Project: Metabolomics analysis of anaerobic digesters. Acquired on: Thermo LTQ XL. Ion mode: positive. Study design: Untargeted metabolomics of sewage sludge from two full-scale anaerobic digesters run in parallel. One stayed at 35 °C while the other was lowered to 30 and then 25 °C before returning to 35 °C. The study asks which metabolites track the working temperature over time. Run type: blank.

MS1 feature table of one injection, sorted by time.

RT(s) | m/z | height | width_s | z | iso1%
513 | 286.120 | 1.9e4 | 23 | - | -
513 | 286.106 | 1.6e4 | 7 | - | -
514 | 153.090 | 7.0e4 | 53 | - | -
514 | 268.097 | 1.9e4 | 8 | - | -
514 | 267.172 | 8.7e3 | 11 | - | -
514 | 163.968 | 6.9e3 | 7 | - | -
515 | 60.044 | 3.6e5 | 5 | - | -
516 | 59.066 | 9.4e3 | 4 | - | -
516 | 73.076 | 7.2e3 | 23 | - | -
516 | 254.156 | 5.6e3 | 8 | - | -
517 | 325.073 | 1.6e4 | 20 | - | -
517 | 111.091 | 6.5e3 | 15 | - | -
518 | 64.015 | 2.6e5 | 7 | - | -
518 | 117.113 | 1.2e5 | 29 | - | -
518 | 170.146 | 6.3e3 | 24 | - | -
518 | 82.052 | 6.0e3 | 5 | - | -
518 | 199.180 | 5.9e3 | 9 | - | -
520 | 112.896 | 2.0e4 | 32 | - | -
520 | 524.305 | 9.5e3 | 27 | - | -
520 | 378.322 | 8.2e3 | 14 | - | -
520 | 286.098 | 7.9e3 | 19 | - | -
521 | 165.109 | 4.2e4 | 5 | - | -
521 | 104.992 | 2.1e4 | 36 | - | -
521 | 391.284 | 9.6e3 | 77 | - | -
521 | 104.107 | 9.3e3 | 7 | - | -
521 | 124.086 | 9.3e3 | 6 | - | -
521 | 411.322 | 8.9e3 | 33 | - | -
522 | 181.028 | 1.8e5 | 38 | - | -
522 | 266.157 | 2.0e4 | 20 | - | -
522 | 286.107 | 1.9e4 | 10 | - | -
522 | 288.117 | 1.5e4 | 24 | - | -
522 | 77.071 | 1.0e4 | 29 | - | -
522 | 83.060 | 7.1e3 | 7 | - | -
522 | 247.166 | 6.9e3 | 7 | - | -
522 | 194.636 | 6.7e3 | 21 | - | -
523 | 172.152 | 5.7e3 | 9 | - | -
524 | 118.086 | 7.2e4 | 29 | - | -
524 | 60.057 | 1.0e4 | 12 | - | -
525 | 129.102 | 9.0e3 | 31 | - | -
526 | 590.425 | 8.7e3 | 11 | - | -
526 | 65.019 | 5.2e3 | 6 | - | -
529 | 109.076 | 1.0e4 | 9 | - | -
529 | 165.109 | 5.6e4 | 8 | 1 | 12
529 | 286.120 | 2.3e4 | 21 | - | -
529 | 199.180 | 8.8e3 | 25 | - | -
529 | 241.049 | 8.6e3 | 18 | - | -
529 | 177.142 | 6.4e3 | 6 | - | -
529 | 480.280 | 5.1e3 | 5 | - | -
530 | 114.091 | 1.5e4 | 36 | - | -
530 | 300.132 | 7.5e3 | 16 | - | -
531 | 158.996 | 5.5e4 | 26 | - | -
531 | 268.097 | 2.3e4 | 11 | - | -
531 | 286.107 | 2.2e4 | 9 | - | -
531 | 73.076 | 7.7e3 | 11 | - | -
531 | 151.096 | 7.7e3 | 8 | - | -
531 | 254.157 | 5.6e3 | 10 | - | -
532 | 114.091 | 1.1e4 | 14 | - | -
532 | 131.117 | 5.8e3 | 10 | - | -
533 | 100.112 | 5.1e3 | 6 | - | -
534 | 96.921 | 1.4e4 | 22 | - | -
534 | 114.892 | 9.5e3 | 17 | - | -
534 | 321.130 | 6.6e3 | 7 | - | -
535 | 165.109 | 5.8e4 | 5 | - | -
535 | 60.349 | 8.8e3 | 75 | - | -
535 | 107.055 | 7.3e3 | 20 | - | -
536 | 455.347 | 1.8e4 | 62 | - | -
536 | 268.103 | 1.6e4 | 51 | - | -
537 | 200.026 | 1.1e4 | 14 | - | -
537 | 288.117 | 1.1e4 | 17 | - | -
537 | 158.985 | 1.1e4 | 15 | - | -
537 | 345.170 | 9.9e3 | 16 | - | -
537 | 399.999 | 9.8e3 | 6 | - | -
537 | 378.321 | 8.8e3 | 22 | - | -
538 | 98.975 | 1.5e4 | 12 | - | -
538 | 60.044 | 3.3e5 | 11 | - | -
538 | 286.107 | 2.2e4 | 8 | - | -
538 | 286.129 | 6.7e3 | 5 | - | -
539 | 274.274 | 1.2e4 | 14 | - | -
539 | 306.264 | 1.0e4 | 20 | - | -
539 | 95.060 | 6.5e3 | 21 | - | -
541 | 286.084 | 6.7e3 | 5 | - | -
542 | 269.099 | 8.0e3 | 11 | - | -
543 | 60.044 | 3.4e5 | 14 | 1 | 2
543 | 158.985 | 1.0e4 | 6 | - | -
544 | 419.277 | 1.1e4 | 11 | - | -
544 | 124.086 | 7.5e3 | 9 | - | -
545 | 155.087 | 2.1e4 | 24 | - | -
545 | 247.166 | 8.4e3 | 17 | - | -
545 | 109.076 | 6.6e3 | 12 | - | -
545 | 590.425 | 5.9e3 | 8 | - | -
546 | 140.002 | 2.6e5 | 31 | 1 | 2
546 | 104.107 | 1.1e4 | 7 | - | -
546 | 158.986 | 9.8e3 | 17 | - | -
546 | 365.157 | 7.5e3 | 5 | - | -
546 | 162.008 | 6.5e3 | 7 | - | -
547 | 64.015 | 3.4e5 | 15 | - | -
547 | 164.140 | 6.0e3 | 13 | - | -
547 | 136.940 | 3.0e5 | 20 | - | -
547 | 77.071 | 1.6e4 | 15 | - | -
547 | 204.016 | 1.5e4 | 68 | - | -
547 | 144.982 | 1.2e4 | 15 | - | -
547 | 184.045 | 7.9e3 | 20 | - | -
547 | 207.159 | 6.4e3 | 14 | - | -
547 | 286.254 | 5.8e3 | 8 | - | -
549 | 309.097 | 1.1e4 | 20 | - | -
549 | 655.382 | 6.3e3 | 9 | - | -
549 | 204.995 | 5.3e3 | 4 | - | -
551 | 165.109 | 5.9e4 | 8 | - | -
551 | 81.988 | 5.8e4 | 9 | - | -
551 | 325.073 | 3.3e4 | 24 | - | -
551 | 286.107 | 2.8e4 | 13 | - | -
551 | 60.057 | 1.7e4 | 23 | - | -
551 | 321.131 | 7.1e3 | 11 | - | -
551 | 155.154 | 6.9e3 | 5 | - | -
551 | 95.024 | 6.9e3 | 9 | - | -
552 | 117.113 | 1.2e5 | 23 | - | -
552 | 297.991 | 2.8e4 | 60 | - | -
552 | 218.943 | 2.1e4 | 20 | - | -
552 | 213.934 | 1.0e4 | 83 | - | -
552 | 164.116 | 1.0e4 | 15 | - | -
552 | 254.157 | 9.0e3 | 7 | - | -
552 | 170.146 | 8.9e3 | 19 | - | -
552 | 194.636 | 8.4e3 | 39 | - | -
552 | 267.967 | 7.3e3 | 14 | - | -
553 | 59.059 | 5.5e4 | 8 | - | -
553 | 286.120 | 3.1e4 | 4 | - | -
553 | 206.046 | 2.2e4 | 13 | - | -
553 | 256.964 | 1.9e4 | 38 | - | -
553 | 104.107 | 1.8e4 | 11 | - | -
553 | 200.018 | 1.1e4 | 31 | - | -
553 | 81.044 | 1.1e4 | 14 | - | -
553 | 376.932 | 8.8e3 | 15 | - | -
553 | 183.047 | 8.5e3 | 17 | - | -
553 | 286.100 | 6.9e3 | 10 | - | -
553 | 311.096 | 5.7e3 | 11 | - | -
554 | 74.096 | 1.2e5 | 45 | - | -
554 | 345.170 | 1.6e4 | 11 | - | -
554 | 268.103 | 1.3e4 | 5 | - | -
554 | 499.373 | 1.2e4 | 18 | - | -
554 | 59.054 | 1.1e4 | 22 | - | -
554 | 269.966 | 5.7e3 | 14 | - | -
555 | 123.091 | 3.5e5 | 13 | - | -
555 | 181.028 | 2.1e5 | 32 | - | -
555 | 196.952 | 1.4e5 | 71 | - | -
555 | 59.067 | 1.1e4 | 23 | - | -
555 | 324.061 | 1.1e4 | 13 | - | -
556 | 325.072 | 3.9e4 | 10 | - | -
556 | 179.035 | 2.5e4 | 22 | - | -
556 | 96.921 | 1.9e4 | 11 | - | -
556 | 237.979 | 1.2e4 | 49 | - | -
556 | 208.044 | 1.0e4 | 16 | - | -
556 | 220.021 | 7.6e3 | 13 | - | -
556 | 158.996 | 9.8e4 | 25 | - | -
556 | 164.106 | 2.0e4 | 15 | - | -
556 | 319.136 | 6.7e3 | 9 | - | -
556 | 139.914 | 5.4e3 | 7 | - | -
557 | 165.109 | 7.1e4 | 6 | - | -
557 | 286.107 | 2.6e4 | 8 | - | -
557 | 105.042 | 1.5e4 | 30 | - | -
557 | 262.981 | 1.5e4 | 60 | - | -
557 | 241.049 | 1.4e4 | 64 | - | -
557 | 222.152 | 9.8e3 | 10 | - | -
557 | 65.019 | 8.0e3 | 25 | - | -
557 | 590.425 | 7.7e3 | 12 | - | -
557 | 139.991 | 7.4e3 | 33 | - | -
558 | 288.117 | 1.7e4 | 17 | - | -
558 | 286.129 | 1.1e4 | 13 | - | -
558 | 277.104 | 8.0e3 | 13 | - | -
559 | 104.992 | 3.6e4 | 6 | - | -
560 | 201.026 | 3.8e4 | 75 | - | -
560 | 98.975 | 1.6e4 | 31 | - | -
560 | 289.112 | 1.2e4 | 30 | - | -
560 | 480.279 | 7.1e3 | 10 | - | -
560 | 296.927 | 6.6e3 | 9 | - | -
561 | 268.103 | 2.1e4 | 13 | - | -
561 | 286.123 | 1.5e4 | 5 | - | -
561 | 114.892 | 1.3e4 | 12 | - | -
561 | 524.305 | 1.2e4 | 17 | - | -
561 | 140.003 | 8.6e3 | 6 | - | -
562 | 309.098 | 1.3e4 | 22 | - | -
562 | 214.084 | 7.2e3 | 4 | - | -
563 | 64.015 | 3.7e5 | 7 | - | -
563 | 170.128 | 9.2e4 | 31 | - | -
563 | 234.917 | 1.1e4 | 22 | - | -
563 | 411.321 | 1.0e4 | 38 | - | -
563 | 456.351 | 6.3e3 | 6 | - | -
564 | 165.109 | 5.9e4 | 4 | - | -
564 | 326.065 | 3.0e4 | 11 | - | -
564 | 254.157 | 1.1e4 | 12 | - | -
564 | 207.158 | 1.1e4 | 11 | - | -
564 | 177.142 | 9.8e3 | 27 | - | -
564 | 183.047 | 8.8e3 | 6 | - | -
564 | 422.038 | 6.1e3 | 8 | - | -
565 | 60.044 | 3.4e5 | 4 | - | -
565 | 345.169 | 9.6e3 | 5 | - | -
565 | 122.964 | 1.4e4 | 18 | - | -
565 | 321.131 | 9.5e3 | 13 | - | -
565 | 499.373 | 7.3e3 | 18 | - | -
566 | 268.097 | 3.2e4 | 8 | - | -
566 | 220.021 | 8.1e3 | 4 | - | -
567 | 120.966 | 1.8e5 | 41 | - | -
567 | 326.067 | 3.9e4 | 22 | - | -
567 | 294.929 | 3.2e4 | 49 | - | -
567 | 193.144 | 9.4e3 | 10 | - | -
567 | 378.321 | 7.3e3 | 7 | - | -
568 | 288.119 | 1.1e4 | 4 | - | -
568 | 164.140 | 6.3e3 | 8 | - | -
569 | 316.985 | 2.3e4 | 32 | - | -
570 | 260.044 | 2.6e4 | 68 | - | -
570 | 286.128 | 1.4e4 | 22 | - | -
570 | 284.085 | 1.4e4 | 30 | - | -
570 | 286.254 | 5.6e3 | 8 | - | -
571 | 346.163 | 1.1e4 | 42 | - | -
571 | 311.095 | 9.1e3 | 12 | - | -
571 | 180.987 | 6.5e3 | 8 | - | -
571 | 181.033 | 6.4e3 | 5 | - | -
571 | 139.988 | 5.2e3 | 16 | - | -
572 | 117.113 | 2.9e4 | 12 | - | -
572 | 354.941 | 1.9e4 | 69 | - | -
572 | 202.027 | 6.2e3 | 12 | - | -
572 | 184.045 | 5.7e3 | 11 | - | -
573 | 140.002 | 1.8e5 | 4 | 1 | 6
573 | 74.096 | 1.3e5 | 24 | - | -
573 | 204.141 | 2.4e4 | 64 | - | -
573 | 289.113 | 1.6e4 | 22 | - | -
573 | 286.098 | 1.5e4 | 32 | - | -
573 | 182.031 | 1.0e4 | 46 | - | -
573 | 305.087 | 8.2e3 | 10 | - | -
573 | 466.623 | 7.8e3 | 6 | - | -
573 | 269.097 | 6.7e3 | 12 | - | -
573 | 171.132 | 5.6e3 | 25 | - | -
574 | 105.042 | 1.7e4 | 27 | - | -
574 | 362.025 | 1.4e4 | 50 | - | -
574 | 214.084 | 9.4e3 | 13 | - | -
574 | 241.528 | 8.6e3 | 18 | - | -
574 | 81.044 | 6.7e3 | 7 | - | -
574 | 306.264 | 1.2e4 | 23 | - | -
574 | 202.019 | 6.0e3 | 7 | - | -
575 | 590.426 | 7.3e3 | 6 | - | -
576 | 165.109 | 9.5e4 | 15 | - | -
576 | 177.143 | 1.1e4 | 13 | - | -
576 | 146.094 | 8.8e3 | 15 | - | -
576 | 503.333 | 7.0e3 | 11 | - | -
576 | 242.087 | 6.5e3 | 7 | - | -
577 | 104.992 | 3.9e4 | 18 | - | -
577 | 435.250 | 1.7e4 | 24 | - | -
577 | 183.047 | 9.7e3 | 8 | - | -
577 | 285.973 | 6.5e3 | 13 | - | -
578 | 202.969 | 1.2e4 | 28 | - | -
578 | 199.180 | 1.1e4 | 62 | - | -
578 | 243.287 | 1.1e4 | 19 | - | -
578 | 158.985 | 1.0e4 | 39 | - | -
580 | 200.027 | 1.1e4 | 10 | - | -
580 | 79.991 | 1.1e4 | 11 | - | -
580 | 151.096 | 6.7e3 | 12 | - | -
582 | 60.044 | 3.7e5 | 11 | - | -
582 | 165.109 | 1.0e5 | 4 | - | -
582 | 81.988 | 6.0e4 | 46 | - | -
582 | 158.012 | 3.8e4 | 113 | - | -
582 | 164.106 | 3.1e4 | 12 | - | -
582 | 338.967 | 1.7e4 | 16 | - | -
582 | 269.101 | 1.3e4 | 38 | - | -
582 | 324.059 | 1.1e4 | 15 | - | -
582 | 220.021 | 1.1e4 | 18 | - | -
582 | 399.999 | 1.1e4 | 46 | - | -
582 | 83.060 | 8.5e3 | 23 | - | -
582 | 179.035 | 8.3e3 | 5 | - | -
582 | 114.102 | 7.2e3 | 4 | - | -
582 | 112.895 | 3.6e4 | 47 | - | -
582 | 286.120 | 3.1e4 | 22 | - | -
582 | 382.028 | 1.9e4 | 8 | - | -
582 | 611.355 | 1.6e4 | 15 | - | -
582 | 96.922 | 1.5e4 | 13 | - | -
582 | 324.062 | 1.4e4 | 14 | - | -
582 | 286.098 | 1.3e4 | 29 | - | -
582 | 198.950 | 1.2e4 | 33 | - | -
582 | 267.172 | 8.6e3 | 11 | - | -
583 | 268.103 | 3.4e4 | 15 | - | -
583 | 256.973 | 3.2e4 | 50 | - | -
583 | 278.955 | 3.2e4 | 53 | - | -
583 | 324.076 | 1.2e4 | 18 | - | -
583 | 466.623 | 9.0e3 | 9 | - | -
583 | 406.073 | 8.6e3 | 13 | - | -
584 | 118.086 | 3.5e5 | 7 | - | -
584 | 178.125 | 4.5e4 | 99 | - | -
585 | 286.105 | 3.1e4 | 18 | - | -
585 | 345.170 | 1.6e4 | 26 | - | -
585 | 274.274 | 1.1e4 | 32 | - | -
585 | 81.044 | 5.4e3 | 7 | - | -
586 | 77.071 | 1.0e4 | 32 | - | -
586 | 311.096 | 9.9e3 | 21 | - | -
587 | 326.066 | 3.8e4 | 14 | - | -
587 | 398.002 | 1.7e4 | 62 | - | -
587 | 164.120 | 9.1e3 | 7 | - | -
588 | 177.142 | 1.8e4 | 30 | - | -
588 | 164.116 | 1.4e4 | 9 | - | -
588 | 286.129 | 1.1e4 | 6 | - | -
588 | 270.093 | 9.1e3 | 29 | - | -
588 | 285.974 | 7.8e3 | 5 | - | -
589 | 156.042 | 1.3e4 | 42 | - | -
590 | 480.280 | 9.6e3 | 33 | - | -
591 | 192.141 | 9.1e4 | 84 | - | -
591 | 234.917 | 9.7e3 | 20 | - | -
591 | 281.189 | 2.3e4 | 10 | - | -
592 | 166.113 | 1.1e4 | 32 | - | -
592 | 139.914 | 6.0e3 | 6 | - | -
593 | 391.284 | 1.1e4 | 45 | - | -
593 | 114.091 | 8.4e3 | 16 | - | -
593 | 378.321 | 8.0e3 | 10 | - | -
594 | 164.104 | 1.9e4 | 13 | - | -
594 | 449.219 | 1.1e4 | 4 | - | -
594 | 568.332 | 9.4e3 | 27 | - | -
594 | 151.096 | 6.8e3 | 10 | - | -
595 | 140.001 | 1.9e5 | 35 | - | -
595 | 286.107 | 3.8e4 | 22 | - | -
595 | 117.113 | 1.6e4 | 12 | - | -
595 | 324.063 | 1.2e4 | 11 | - | -
596 | 341.024 | 1.0e4 | 13 | - | -
596 | 164.079 | 8.3e3 | 15 | - | -
597 | 303.067 | 6.1e4 | 7 | - | -
597 | 286.122 | 3.1e4 | 8 | - | -
597 | 346.163 | 1.6e4 | 7 | - | -
597 | 83.060 | 7.4e3 | 11 | - | -
597 | 172.152 | 6.3e3 | 4 | - | -
597 | 146.099 | 5.7e3 | 6 | - | -
597 | 325.049 | 5.4e3 | 7 | - | -
598 | 165.109 | 1.3e5 | 13 | 1 | 4
598 | 320.094 | 2.2e4 | 10 | - | -
598 | 98.975 | 1.0e4 | 6 | - | -
598 | 239.105 | 5.6e3 | 13 | - | -
599 | 326.067 | 5.8e4 | 34 | - | -
599 | 269.098 | 9.9e3 | 11 | - | -
599 | 365.157 | 7.6e3 | 16 | - | -
600 | 136.940 | 3.3e5 | 42 | - | -
600 | 309.098 | 2.4e4 | 42 | - | -
600 | 112.896 | 2.1e4 | 22 | - | -
600 | 268.095 | 2.1e4 | 10 | - | -
600 | 268.103 | 3.4e4 | 51 | - | -
600 | 286.098 | 1.2e4 | 18 | - | -
601 | 263.178 | 2.7e4 | 36 | - | -
601 | 114.893 | 9.0e3 | 27 | - | -
602 | 243.287 | 8.2e3 | 10 | - | -
602 | 109.076 | 7.5e3 | 8 | - | -
603 | 176.139 | 3.3e5 | 35 | - | -
603 | 288.118 | 2.4e4 | 4 | - | -
603 | 164.140 | 9.1e3 | 29 | - | -
603 | 305.087 | 8.8e3 | 26 | - | -
603 | 234.917 | 8.4e3 | 16 | - | -
603 | 466.622 | 6.2e3 | 16 | - | -
604 | 77.071 | 9.8e3 | 10 | - | -
604 | 402.047 | 7.3e3 | 9 | - | -
605 | 88.075 | 1.0e5 | 158 | - | -
606 | 553.208 | 1.4e4 | 17 | - | -
606 | 411.321 | 6.8e3 | 13 | - | -
607 | 96.921 | 1.4e4 | 23 | - | -
607 | 237.979 | 8.8e3 | 13 | - | -
607 | 568.332 | 8.0e3 | 6 | - | -
607 | 193.142 | 7.6e3 | 18 | - | -
608 | 286.105 | 4.2e4 | 16 | - | -
608 | 182.031 | 9.7e3 | 34 | - | -
608 | 65.019 | 8.9e3 | 13 | - | -
608 | 83.060 | 8.3e3 | 15 | - | -
608 | 286.091 | 7.7e3 | 8 | - | -
608 | 60.057 | 1.2e4 | 8 | - | -
608 | 144.982 | 1.1e4 | 78 | - | -
608 | 98.919 | 7.4e3 | 12 | - | -
608 | 220.021 | 6.5e3 | 8 | - | -
609 | 382.028 | 1.5e4 | 22 | - | -
609 | 165.013 | 8.5e3 | 8 | - | -
609 | 207.159 | 8.2e3 | 5 | - | -
610 | 370.295 | 1.1e4 | 29 | - | -
611 | 406.203 | 1.1e4 | 22 | - | -
611 | 77.004 | 6.7e3 | 6 | - | -
611 | 165.116 | 6.3e3 | 5 | - | -
612 | 289.112 | 1.8e4 | 23 | - | -
612 | 274.274 | 1.3e4 | 21 | - | -
612 | 414.321 | 1.3e4 | 20 | - | -
612 | 449.219 | 1.3e4 | 7 | - | -
613 | 164.104 | 2.2e4 | 7 | - | -
613 | 286.098 | 1.9e4 | 13 | - | -
613 | 610.177 | 7.7e3 | 14 | - | -
614 | 324.076 | 1.3e4 | 13 | - | -
614 | 480.279 | 6.6e3 | 7 | - | -
615 | 326.067 | 5.2e4 | 20 | - | -
615 | 286.120 | 4.9e4 | 20 | - | -
615 | 309.098 | 3.6e4 | 14 | - | -
615 | 391.284 | 1.2e4 | 27 | - | -
615 | 243.287 | 1.0e4 | 11 | - | -
615 | 77.071 | 9.4e3 | 18 | - | -
615 | 321.131 | 8.5e3 | 5 | - | -
615 | 194.636 | 7.9e3 | 31 | - | -
616 | 118.086 | 2.9e5 | 14 | - | -
616 | 165.109 | 1.4e5 | 13 | - | -
616 | 325.073 | 8.2e4 | 69 | - | -
616 | 288.117 | 2.6e4 | 16 | - | -
616 | 153.089 | 1.4e4 | 7 | - | -
616 | 406.072 | 1.0e4 | 23 | - | -
616 | 158.986 | 9.9e3 | 30 | - | -
616 | 286.044 | 8.8e3 | 10 | - | -
617 | 164.106 | 5.3e4 | 6 | - | -
